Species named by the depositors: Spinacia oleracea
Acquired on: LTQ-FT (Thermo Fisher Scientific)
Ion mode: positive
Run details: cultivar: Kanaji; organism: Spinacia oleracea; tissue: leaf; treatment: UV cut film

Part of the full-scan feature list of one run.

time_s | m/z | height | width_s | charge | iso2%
1494 | 921.345 | 1.5e4 | 8 | - | -
1494 | 425.246 | 1.4e4 | 14 | - | -
1494 | 1381.992 | 1.3e4 | 10 | - | -
1494 | 368.547 | 1.1e4 | 37 | - | -
1494 | 425.250 | 1.0e4 | 23 | - | -
1494 | 523.080 | 7.4e3 | 7 | - | -
1496 | 1131.387 | 2.5e4 | 10 | 1 | 32
1496 | 261.557 | 1.9e4 | 8 | 2 | -
1496 | 541.282 | 1.5e4 | 20 | - | -
1496 | 1381.971 | 1.4e4 | 27 | - | -
1496 | 394.875 | 1.3e4 | 23 | - | -
1496 | 460.686 | 1.0e4 | 26 | - | -
1496 | 368.551 | 1.0e4 | 23 | - | -
1496 | 262.056 | 9.6e3 | 7 | - | -
1496 | 1062.238 | 8.0e3 | 7 | 1 | -
1496 | 347.077 | 7.1e3 | 8 | - | -
1496 | 539.610 | 7.1e3 | 21 | - | -
1498 | 639.251 | 1.2e4 | 7 | - | -
1501 | 825.392 | 1.2e4 | 20 | - | -
1503 | 236.184 | 2.0e4 | 24 | - | -
1503 | 588.260 | 1.1e4 | 8 | - | -
1503 | 1105.579 | 1.0e4 | 16 | - | -
1503 | 502.536 | 7.1e3 | 15 | - | -
1503 | 382.030 | 6.9e3 | 23 | - | -
1504 | 677.283 | 1.8e4 | 18 | 1 | 21
1504 | 425.234 | 1.3e4 | 21 | - | -
1504 | 460.670 | 1.1e4 | 26 | - | -
1504 | 1179.509 | 1.1e4 | 7 | - | -
1504 | 368.541 | 1.1e4 | 26 | - | -
1504 | 1381.952 | 9.7e3 | 14 | - | -
1506 | 690.976 | 1.2e4 | 7 | - | -
1506 | 614.204 | 1.1e4 | 10 | - | -
1506 | 394.851 | 9.2e3 | 21 | - | -
1508 | 552.798 | 1.4e4 | 14 | - | -
1508 | 789.713 | 1.4e4 | 43 | - | -
1508 | 394.860 | 1.1e4 | 21 | - | -
1513 | 394.868 | 1.2e4 | 9 | - | -
1513 | 502.557 | 1.2e4 | 9 | - | -
1515 | 669.167 | 2.3e4 | 8 | - | -
1515 | 867.402 | 8.9e3 | 8 | - | -
1517 | 350.117 | 2.2e4 | 23 | - | -
1517 | 691.024 | 1.6e4 | 27 | - | -
1517 | 394.877 | 1.1e4 | 9 | - | -
1517 | 818.412 | 6.8e3 | 42 | 1 | -
1519 | 236.184 | 2.0e4 | 10 | - | -
1519 | 614.249 | 1.6e4 | 9 | - | -
1519 | 425.252 | 9.8e3 | 9 | - | -
1519 | 502.569 | 9.2e3 | 30 | - | -
1521 | 308.001 | 7.8e3 | 13 | - | -
1522 | 309.998 | 1.4e4 | 18 | - | -
1522 | 425.233 | 1.1e4 | 12 | - | -
1524 | 691.000 | 1.9e4 | 13 | - | -
1524 | 614.225 | 1.8e4 | 10 | - | -
1524 | 552.804 | 1.6e4 | 8 | - | -
1524 | 394.864 | 1.3e4 | 12 | - | -
1524 | 502.551 | 1.0e4 | 12 | - | -
1524 | 339.655 | 9.7e3 | 8 | - | -
1524 | 460.675 | 9.5e3 | 17 | - | -
1524 | 457.207 | 8.7e3 | 8 | - | -
1524 | 1287.575 | 7.1e3 | 6 | - | -
1526 | 695.294 | 2.0e4 | 13 | 1 | -
1526 | 226.437 | 1.6e4 | 6 | - | -
1526 | 425.238 | 1.2e4 | 10 | - | -
1526 | 921.338 | 1.1e4 | 8 | - | -
1526 | 610.213 | 7.8e3 | 64 | - | -
1527 | 236.184 | 1.9e4 | 21 | - | -
1527 | 309.998 | 1.1e4 | 26 | - | -
1527 | 1381.984 | 1.1e4 | 23 | - | -
1527 | 1105.599 | 9.5e3 | 8 | - | -
1529 | 249.206 | 9.5e3 | 66 | - | -
1532 | 405.207 | 8.0e3 | 74 | - | -
1534 | 523.146 | 8.9e3 | 7 | - | -
1534 | 368.554 | 7.4e3 | 26 | - | -
1534 | 304.640 | 6.8e3 | 50 | - | -
1536 | 469.354 | 1.4e4 | 40 | 1 | -
1536 | 691.046 | 1.3e4 | 13 | - | -
1536 | 679.370 | 8.4e3 | 14 | - | -
1536 | 552.838 | 8.4e3 | 21 | - | -
1536 | 266.233 | 6.8e3 | 19 | - | -
1538 | 771.403 | 2.3e4 | 9 | 1 | -
1538 | 789.745 | 1.6e4 | 21 | - | -
1538 | 394.883 | 1.1e4 | 18 | - | -
1538 | 425.257 | 9.9e3 | 18 | - | -
1540 | 614.253 | 1.8e4 | 21 | - | -
1540 | 552.828 | 1.5e4 | 16 | - | -
1540 | 460.693 | 1.0e4 | 19 | - | -
1542 | 572.265 | 1.7e4 | 9 | - | -
1543 | 1105.612 | 9.5e3 | 12 | - | -
1545 | 691.010 | 2.0e4 | 22 | - | -
1545 | 614.234 | 1.9e4 | 14 | - | -
1545 | 789.721 | 1.6e4 | 10 | - | -
1545 | 552.813 | 1.5e4 | 14 | - | -
1545 | 1381.974 | 1.3e4 | 15 | - | -
1545 | 394.868 | 1.2e4 | 7 | - | -
1545 | 502.561 | 1.2e4 | 27 | - | -
1545 | 425.242 | 1.2e4 | 22 | - | -
1545 | 460.680 | 1.1e4 | 26 | - | -
1545 | 361.092 | 9.9e3 | 5 | - | -
1545 | 368.549 | 8.0e3 | 38 | - | -
1545 | 368.545 | 7.8e3 | 21 | - | -
1547 | 536.619 | 1.8e4 | 8 | - | -
1547 | 269.064 | 1.4e4 | 8 | - | -
1547 | 614.244 | 1.2e4 | 12 | - | -
1548 | 552.805 | 1.4e4 | 20 | - | -
1548 | 1090.272 | 1.4e4 | 12 | 1 | -
1548 | 179.042 | 8.4e3 | 10 | - | -
1548 | 886.235 | 7.5e3 | 10 | - | -
1548 | 541.613 | 7.4e3 | 34 | - | -
1550 | 690.998 | 1.9e4 | 14 | - | -
1550 | 614.221 | 1.7e4 | 8 | - | -
1550 | 552.797 | 1.5e4 | 14 | - | -
1550 | 789.710 | 1.4e4 | 12 | - | -
1550 | 460.669 | 1.3e4 | 13 | - | -
1550 | 394.858 | 1.1e4 | 12 | - | -
1550 | 425.232 | 1.0e4 | 12 | - | -
1550 | 921.320 | 9.9e3 | 12 | - | -
1552 | 236.184 | 2.1e4 | 28 | - | -
1552 | 614.207 | 1.9e4 | 12 | - | -
1552 | 502.546 | 9.5e3 | 10 | - | -
1552 | 425.226 | 9.3e3 | 7 | - | -
1552 | 368.534 | 7.3e3 | 14 | - | -
1553 | 378.030 | 6.8e3 | 23 | - | -
1555 | 1012.363 | 1.6e4 | 8 | 2 | -
1555 | 614.235 | 1.5e4 | 10 | - | -
1555 | 1012.613 | 1.4e4 | 9 | 2 | -
1555 | 1350.150 | 1.0e4 | 8 | - | -
1555 | 425.236 | 9.6e3 | 8 | - | -
1555 | 308.001 | 9.3e3 | 7 | - | -
1557 | 693.278 | 2.0e4 | 12 | 1 | -
1557 | 1349.816 | 1.6e4 | 7 | - | -
1557 | 659.273 | 1.5e4 | 8 | 1 | -
1557 | 469.354 | 1.4e4 | 17 | - | -
1557 | 309.998 | 8.0e3 | 23 | - | -
1558 | 541.282 | 1.9e4 | 73 | - | -
1558 | 614.250 | 8.9e3 | 13 | - | -
1558 | 1093.496 | 8.5e3 | 7 | - | -
1560 | 810.388 | 1.6e4 | 712 | - | -
1560 | 425.252 | 9.1e3 | 11 | - | -
1562 | 809.397 | 1.7e4 | 22 | - | -
1562 | 691.034 | 1.3e4 | 7 | - | -
1562 | 614.258 | 1.2e4 | 9 | - | -
1562 | 266.233 | 7.5e3 | 26 | - | -
1562 | 425.260 | 7.1e3 | 7 | - | -
1562 | 818.915 | 6.7e3 | 15 | - | -
1562 | 460.697 | 6.7e3 | 9 | - | -
1564 | 1139.657 | 1.3e4 | 59 | 1 | -
1564 | 552.849 | 1.0e4 | 9 | - | -
1566 | 691.021 | 1.6e4 | 13 | - | -
1566 | 614.244 | 1.6e4 | 14 | - | -
1566 | 552.820 | 1.3e4 | 11 | - | -
1566 | 502.566 | 9.9e3 | 16 | - | -
1566 | 425.248 | 9.1e3 | 9 | - | -
1566 | 460.686 | 8.2e3 | 11 | - | -
1567 | 762.349 | 1.6e4 | 9 | - | -
1567 | 783.163 | 1.6e4 | 7 | - | -
1569 | 614.210 | 1.6e4 | 11 | - | -
1569 | 502.540 | 1.0e4 | 15 | - | -
1569 | 249.206 | 6.7e3 | 54 | - | -
1571 | 691.004 | 1.7e4 | 9 | - | -
1571 | 614.224 | 1.4e4 | 13 | - | -
1571 | 789.712 | 1.2e4 | 8 | - | -
1571 | 921.325 | 9.1e3 | 9 | - | -
1571 | 460.672 | 7.7e3 | 10 | - | -
1573 | 350.117 | 2.1e4 | 37 | - | -
1573 | 469.354 | 1.5e4 | 44 | - | -
1573 | 552.806 | 1.3e4 | 8 | - | -
1573 | 614.231 | 9.9e3 | 11 | - | -
1573 | 460.662 | 9.5e3 | 13 | - | -
1573 | 394.865 | 9.1e3 | 8 | - | -
1577 | 308.001 | 9.1e3 | 23 | - | -
1579 | 1008.615 | 6.9e3 | 8 | - | -
1581 | 236.184 | 1.8e4 | 21 | - | -
1581 | 552.811 | 1.0e4 | 23 | - | -
1581 | 309.998 | 8.4e3 | 23 | - | -
1581 | 266.233 | 7.5e3 | 23 | - | -
1581 | 460.680 | 7.4e3 | 17 | - | -
1583 | 1414.654 | 2.5e4 | 8 | 1 | 26
1583 | 1119.526 | 1.9e4 | 8 | 1 | -
1583 | 691.018 | 1.7e4 | 8 | - | -
1583 | 614.240 | 1.7e4 | 11 | - | -
1583 | 552.820 | 1.5e4 | 13 | - | -
1583 | 789.731 | 1.3e4 | 8 | - | -
1583 | 394.872 | 1.2e4 | 10 | - | -
1583 | 679.371 | 1.2e4 | 15 | - | -
1583 | 502.563 | 1.1e4 | 11 | - | -
1583 | 587.219 | 1.1e4 | 12 | - | -
1583 | 460.685 | 1.1e4 | 11 | - | -
1583 | 425.247 | 1.0e4 | 13 | - | -
1583 | 503.338 | 7.4e3 | 11 | - | -
1583 | 1235.574 | 6.7e3 | 8 | - | -
1588 | 691.053 | 8.8e3 | 12 | - | -
1590 | 236.184 | 2.0e4 | 21 | 1 | -
1590 | 1282.611 | 1.9e4 | 8 | 1 | -
1590 | 825.429 | 9.6e3 | 8 | 1 | -
1590 | 381.036 | 9.4e3 | 75 | - | -
1590 | 987.481 | 8.8e3 | 6 | 1 | -
1594 | 677.355 | 2.0e4 | 8 | - | -
1594 | 609.146 | 1.4e4 | 8 | - | -
1594 | 460.695 | 1.0e4 | 23 | - | -
1594 | 1382.033 | 9.6e3 | 17 | - | -
1594 | 394.887 | 8.6e3 | 15 | - | -
1596 | 691.040 | 1.8e4 | 17 | - | -
1596 | 1124.686 | 1.7e4 | 56 | - | -
1596 | 552.840 | 1.4e4 | 15 | - | -
1596 | 1105.642 | 1.0e4 | 43 | - | -
1598 | 614.258 | 1.6e4 | 27 | - | -
1598 | 551.854 | 9.0e3 | 23 | - | -
1598 | 926.488 | 8.3e3 | 15 | - | -
1598 | 368.558 | 7.5e3 | 29 | - | -
1602 | 308.001 | 1.1e4 | 19 | - | -
1602 | 382.030 | 6.6e3 | 57 | - | -
1604 | 502.574 | 1.1e4 | 33 | - | -
1604 | 394.881 | 1.1e4 | 31 | - | -
1606 | 350.117 | 2.5e4 | 21 | - | -
1606 | 236.184 | 2.1e4 | 14 | - | -
1606 | 1263.568 | 1.2e4 | 14 | 1 | -
1606 | 614.223 | 9.1e3 | 12 | - | -
1606 | 690.996 | 8.9e3 | 14 | - | -
1606 | 552.804 | 8.0e3 | 14 | - | -
1607 | 789.741 | 1.8e4 | 38 | - | -
1607 | 249.206 | 6.9e3 | 24 | - | -
1609 | 460.686 | 9.5e3 | 22 | - | -
1612 | 812.417 | 2.4e4 | 8 | 1 | -
1612 | 503.338 | 2.0e4 | 10 | 1 | -
1612 | 1283.590 | 1.9e4 | 9 | 1 | -
1612 | 691.025 | 1.8e4 | 26 | - | -
1612 | 614.242 | 1.7e4 | 28 | - | -
1612 | 632.789 | 1.5e4 | 8 | - | -
1612 | 957.471 | 1.5e4 | 8 | - | -
1612 | 962.474 | 1.1e4 | 10 | - | -
1612 | 425.249 | 1.1e4 | 22 | - | -
1612 | 1105.622 | 1.1e4 | 41 | - | -
1612 | 921.359 | 1.0e4 | 36 | - | -
1612 | 680.768 | 9.8e3 | 8 | - | -
1612 | 962.807 | 9.0e3 | 12 | - | -
1612 | 1443.207 | 8.8e3 | 8 | - | -
1612 | 661.360 | 8.8e3 | 7 | - | -
1612 | 649.396 | 7.7e3 | 7 | - | -
1612 | 368.550 | 7.7e3 | 26 | - | -
1612 | 1287.568 | 6.9e3 | 8 | - | -
1614 | 224.186 | 8.2e3 | 12 | - | -
1614 | 378.030 | 6.6e3 | 62 | - | -
1616 | 249.206 | 7.7e3 | 32 | - | -
1618 | 807.347 | 1.5e4 | 8 | - | -
1618 | 394.874 | 1.2e4 | 24 | - | -
1618 | 502.564 | 1.1e4 | 22 | - | -
1618 | 309.998 | 1.0e4 | 24 | - | -
1618 | 308.001 | 9.1e3 | 12 | - | -
1620 | 350.117 | 2.1e4 | 83 | - | -
1620 | 825.429 | 2.0e4 | 18 | 1 | -
1620 | 971.488 | 1.7e4 | 8 | 1 | -
1620 | 987.480 | 1.2e4 | 14 | - | -
1620 | 1151.543 | 1.1e4 | 12 | - | -
1622 | 552.838 | 1.5e4 | 24 | - | -
1622 | 394.884 | 1.4e4 | 30 | - | -
1622 | 1189.853 | 1.2e4 | 10 | - | -
1622 | 1189.567 | 1.2e4 | 12 | - | -
1622 | 818.414 | 8.9e3 | 78 | - | -
1622 | 368.560 | 8.4e3 | 36 | - | -
1622 | 541.614 | 7.1e3 | 28 | - | -
1624 | 1382.007 | 1.1e4 | 34 | - | -
1624 | 1189.711 | 1.0e4 | 12 | - | -
1626 | 1123.682 | 2.0e4 | 31 | - | -
1626 | 552.828 | 1.5e4 | 20 | - | -
1626 | 502.573 | 1.0e4 | 20 | - | -
1626 | 381.036 | 9.3e3 | 38 | - | -
1626 | 425.255 | 9.2e3 | 20 | - | -
1628 | 616.291 | 1.6e4 | 8 | - | -
1628 | 1232.165 | 1.0e4 | 8 | - | -
1628 | 1232.309 | 1.0e4 | 8 | - | -
1628 | 1231.874 | 8.8e3 | 8 | - | -
1628 | 460.693 | 8.6e3 | 20 | - | -
1630 | 789.755 | 1.4e4 | 49 | - | -
1630 | 368.564 | 7.5e3 | 21 | - | -
1632 | 552.833 | 1.3e4 | 17 | - | -
1634 | 691.007 | 1.7e4 | 10 | - | -
1634 | 789.721 | 1.3e4 | 8 | - | -
1636 | 1168.411 | 1.3e4 | 8 | - | -
1637 | 1168.845 | 7.3e3 | 8 | - | -
1639 | 932.210 | 2.4e4 | 19 | 1 | -
1639 | 933.059 | 2.0e4 | 11 | - | -
1639 | 1087.410 | 1.7e4 | 11 | 3 | -
1639 | 552.842 | 1.4e4 | 13 | - | -
1639 | 932.064 | 1.1e4 | 17 | - | -
1639 | 502.586 | 9.3e3 | 21 | - | -
1639 | 1087.244 | 9.0e3 | 13 | 3 | -
1641 | 1253.578 | 2.3e4 | 8 | 1 | -
1641 | 957.471 | 2.0e4 | 10 | 1 | -
1641 | 691.044 | 1.8e4 | 27 | - | -
1641 | 1109.004 | 1.1e4 | 8 | - | -
1641 | 308.001 | 1.0e4 | 13 | - | -
1641 | 460.704 | 9.8e3 | 13 | - | -
1641 | 1211.016 | 9.6e3 | 8 | - | -
1641 | 1210.870 | 7.5e3 | 8 | - | -
1641 | 939.347 | 7.2e3 | 11 | - | -
1641 | 939.491 | 7.1e3 | 17 | - | -
1643 | 614.259 | 1.6e4 | 19 | - | -
1645 | 614.283 | 1.9e4 | 9 | - | -
1645 | 552.855 | 1.5e4 | 16 | - | -
1645 | 789.785 | 1.4e4 | 9 | - | -
1645 | 309.998 | 9.9e3 | 28 | - | -
1647 | 1129.371 | 2.1e4 | 14 | 1 | 22
1647 | 394.875 | 1.5e4 | 17 | - | -
1647 | 502.565 | 1.3e4 | 14 | - | -
1647 | 425.248 | 1.2e4 | 20 | - | -
1647 | 816.185 | 1.1e4 | 13 | - | -
1647 | 933.215 | 1.1e4 | 14 | - | -
1647 | 1174.591 | 7.8e3 | 10 | - | -
1647 | 382.030 | 7.6e3 | 15 | - | -
1649 | 691.032 | 2.5e4 | 17 | - | -
1649 | 614.251 | 2.2e4 | 19 | - | -
1649 | 260.550 | 1.9e4 | 10 | - | -
1649 | 552.827 | 1.8e4 | 19 | - | -
1649 | 394.880 | 1.5e4 | 9 | - | -
1649 | 520.588 | 1.3e4 | 9 | - | -
1649 | 425.253 | 1.3e4 | 17 | - | -
1649 | 460.692 | 1.3e4 | 17 | - | -
1649 | 345.061 | 1.0e4 | 10 | - | -
1649 | 368.551 | 9.5e3 | 23 | - | -
1649 | 266.233 | 7.6e3 | 20 | - | -
1649 | 816.311 | 7.5e3 | 20 | - | -
1650 | 1007.080 | 9.7e3 | 12 | - | -
1650 | 381.036 | 9.6e3 | 46 | - | -
1650 | 816.057 | 8.9e3 | 12 | - | -
1652 | 691.020 | 2.3e4 | 18 | - | -
1652 | 614.242 | 2.1e4 | 16 | - | -
1652 | 552.820 | 1.8e4 | 14 | - | -
1652 | 1070.458 | 1.5e4 | 14 | 2 | -
1652 | 541.282 | 1.4e4 | 40 | - | -
1652 | 309.998 | 1.1e4 | 42 | - | -
1652 | 308.001 | 8.6e3 | 13 | - | -
1654 | 691.006 | 1.8e4 | 10 | - | -
1659 | 649.288 | 9.4e3 | 7 | - | -
1660 | 667.152 | 1.8e4 | 7 | 1 | -
1660 | 614.275 | 1.3e4 | 11 | - | -
1660 | 552.850 | 1.2e4 | 14 | - | -
1660 | 789.775 | 1.1e4 | 9 | - | -
1660 | 394.894 | 9.6e3 | 9 | - | -
1660 | 502.596 | 9.5e3 | 15 | - | -
1660 | 425.271 | 9.0e3 | 11 | - | -
1660 | 921.401 | 8.8e3 | 9 | - | -
1660 | 460.713 | 7.8e3 | 9 | - | -
1660 | 1233.559 | 7.2e3 | 22 | 1 | -
1660 | 368.569 | 6.7e3 | 11 | - | -
1662 | 1120.559 | 1.3e4 | 9 | - | -
1662 | 958.476 | 8.4e3 | 13 | - | -
1664 | 308.001 | 1.0e4 | 9 | - | -
1664 | 691.074 | 9.6e3 | 15 | - | -
1664 | 614.289 | 9.0e3 | 11 | - | -
1664 | 789.793 | 8.9e3 | 18 | - | -
1664 | 552.860 | 8.6e3 | 11 | - | -
1666 | 249.206 | 7.7e3 | 60 | - | -
1666 | 266.233 | 7.7e3 | 39 | - | -
1666 | 661.360 | 7.3e3 | 10 | - | -
1668 | 812.416 | 2.5e4 | 17 | 1 | -
1668 | 1236.076 | 2.4e4 | 8 | - | -
1668 | 503.338 | 1.7e4 | 10 | 1 | -
1668 | 957.472 | 1.7e4 | 13 | - | -
1668 | 1089.514 | 1.5e4 | 8 | 1 | -
1668 | 394.883 | 1.1e4 | 10 | - | -
1668 | 460.698 | 9.8e3 | 31 | - | -
1668 | 825.429 | 9.2e3 | 10 | - | -
1670 | 616.291 | 2.0e4 | 10 | - | -
1670 | 691.041 | 1.6e4 | 12 | - | -
1670 | 425.261 | 7.5e3 | 21 | - | -
1672 | 1439.638 | 1.7e4 | 8 | 1 | -
1672 | 1105.647 | 8.9e3 | 31 | - | -
1672 | 818.413 | 8.2e3 | 49 | - | -
1674 | 789.777 | 1.2e4 | 11 | - | -
1674 | 308.001 | 9.5e3 | 8 | - | -
1674 | 460.708 | 8.4e3 | 11 | - | -
1674 | 368.569 | 6.9e3 | 13 | - | -
1675 | 469.354 | 1.5e4 | 33 | 1 | -
1675 | 502.592 | 9.2e3 | 15 | - | -
1677 | 600.296 | 1.9e4 | 7 | 1 | -
1677 | 839.372 | 7.8e3 | 44 | 1 | -
1679 | 998.254 | 1.1e4 | 9 | 3 | -
1679 | 460.711 | 9.0e3 | 8 | - | -
1679 | 425.272 | 8.3e3 | 19 | - | -
1681 | 861.510 | 1.8e4 | 12 | 1 | -
1681 | 971.488 | 1.7e4 | 8 | 1 | -
1681 | 236.183 | 1.4e4 | 15 | - | -
1681 | 789.756 | 1.3e4 | 21 | - | -
1681 | 957.471 | 1.2e4 | 10 | - | -
1681 | 661.360 | 1.1e4 | 8 | - | -
1683 | 691.040 | 1.6e4 | 21 | - | -
1683 | 503.338 | 1.3e4 | 10 | - | -
1683 | 921.376 | 1.0e4 | 27 | - | -
1683 | 425.262 | 8.8e3 | 15 | - | -
1683 | 551.854 | 7.9e3 | 11 | - | -
1685 | 913.480 | 8.7e3 | 8 | - | -
1691 | 1307.594 | 2.3e4 | 8 | 1 | -
1691 | 236.184 | 2.0e4 | 39 | - | -
1691 | 691.051 | 1.5e4 | 8 | - | -
1691 | 1120.732 | 9.3e3 | 37 | 1 | -
1691 | 394.890 | 9.3e3 | 6 | - | -
1691 | 460.705 | 8.6e3 | 6 | - | -
1691 | 1324.620 | 7.9e3 | 8 | - | -
1693 | 541.616 | 7.2e3 | 49 | - | -
1695 | 614.241 | 1.2e4 | 16 | - | -
